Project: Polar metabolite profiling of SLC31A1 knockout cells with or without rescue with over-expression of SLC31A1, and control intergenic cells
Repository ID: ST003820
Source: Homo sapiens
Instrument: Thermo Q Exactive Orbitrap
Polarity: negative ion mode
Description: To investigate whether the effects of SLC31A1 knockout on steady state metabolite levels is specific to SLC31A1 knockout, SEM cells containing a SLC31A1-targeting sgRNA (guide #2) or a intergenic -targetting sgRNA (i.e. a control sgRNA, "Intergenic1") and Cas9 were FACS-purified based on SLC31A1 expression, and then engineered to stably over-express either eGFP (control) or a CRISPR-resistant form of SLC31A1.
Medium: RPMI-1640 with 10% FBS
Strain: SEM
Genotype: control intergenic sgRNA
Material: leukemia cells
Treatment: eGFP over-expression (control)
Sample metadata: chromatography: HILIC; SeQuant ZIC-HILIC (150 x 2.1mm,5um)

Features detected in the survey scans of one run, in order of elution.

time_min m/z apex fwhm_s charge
3.59 427.909 4.5e5 13 -
3.59 385.947 2.9e5 5 -
3.59 522.960 1.3e6 12 -
3.59 412.956 1.2e6 11 -
3.59 106.736 1.2e6 25 -
3.59 426.697 6.8e5 8 -
3.59 139.023 6.6e5 13 -
3.59 151.993 4.6e5 10 -
3.59 553.939 4.5e5 11 -
3.62 339.961 3.2e6 27 -
3.62 365.975 2.8e6 27 -
3.62 383.951 2.5e6 33 -
3.62 426.976 2.0e6 25 -
3.62 855.884 1.5e6 19 -
3.62 184.952 1.3e6 13 -
3.62 152.982 1.1e6 11 -
3.62 426.890 8.4e5 14 -
3.62 427.178 7.6e5 11 -
3.62 492.877 7.1e5 3 -
3.62 198.977 4.8e5 10 -
3.62 188.953 4.6e5 14 -
3.62 341.957 4.0e5 14 -
3.64 521.967 2.0e6 14 -
3.65 150.990 3.8e6 21 -
3.65 151.963 2.8e6 46 -
3.65 149.993 9.2e5 14 -
3.65 95.014 8.5e5 24 -
3.65 108.975 7.7e5 10 -
3.65 169.008 7.6e5 25 -
3.65 230.962 7.1e5 11 -
3.65 96.999 6.8e5 8 -
3.65 375.939 4.0e5 8 -
3.65 292.948 3.7e5 10 -
3.67 430.928 3.3e6 27 -
3.67 428.903 3.9e5 6 -
3.67 229.954 2.3e6 15 -
3.67 448.919 2.1e6 21 1
3.67 120.009 1.1e6 80 -
3.67 394.758 8.2e5 5 -
3.67 335.947 7.4e5 10 -
3.70 844.892 2.2e6 19 -
3.70 170.958 2.1e6 32 -
3.70 306.967 7.6e5 5 -
3.70 394.916 6.9e5 4 -
3.73 142.963 3.3e6 41 -
3.73 185.960 2.9e6 43 -
3.73 261.959 2.7e6 25 -
3.73 168.966 1.5e6 30 -
3.73 167.958 9.9e5 10 -
3.73 426.890 9.8e5 5 -
3.73 825.909 8.9e5 10 -
3.73 427.168 8.3e5 13 -
3.73 296.956 4.5e5 13 -
3.74 431.932 8.7e5 15 -
3.75 394.755 2.1e6 4 -
3.75 129.019 1.7e6 13 -
3.75 87.045 1.4e6 27 -
3.75 291.949 1.0e6 11 -
3.75 345.001 9.3e5 6 -
3.75 426.703 8.7e5 23 -
3.75 294.969 7.2e5 13 -
3.78 394.748 1.7e6 5 -
3.78 105.022 1.6e6 11 -
3.78 113.960 1.3e6 6 -
3.80 384.943 1.9e6 33 -
3.81 123.009 3.6e6 22 -
3.81 394.760 2.0e6 3 -
3.81 302.967 1.6e6 14 -
3.81 139.963 1.5e6 19 -
3.81 618.955 1.5e6 22 -
3.81 231.955 1.4e6 5 -
3.81 92.014 1.3e6 22 -
3.81 109.983 1.3e6 13 -
3.82 348.012 6.6e5 10 -
3.83 230.947 3.6e6 35 -
3.83 128.964 3.0e6 35 -
3.83 257.959 1.5e6 6 -
3.83 293.953 6.5e5 24 -
3.85 308.960 1.1e6 12 -
3.86 98.743 3.4e6 13 -
3.86 138.002 2.9e6 16 -
3.86 127.971 1.8e6 30 -
3.86 343.967 1.3e6 10 -
3.86 372.957 1.1e6 11 -
3.88 395.172 2.7e6 14 -
3.88 127.976 2.1e6 19 -
3.88 114.968 2.0e6 30 -
3.88 259.970 1.7e6 13 -
3.88 94.996 1.5e6 8 -
3.91 153.988 2.6e6 19 -
3.91 494.890 1.2e6 8 -
3.94 168.984 2.6e6 19 -
3.94 212.017 1.8e6 10 -
3.94 241.974 1.5e6 3 -
3.94 395.057 9.7e5 5 -
3.96 201.021 2.2e6 14 -
3.96 310.977 1.2e6 14 -
3.98 395.015 1.2e6 10 -
3.98 257.949 4.2e5 6 -
3.99 117.019 3.5e6 10 -
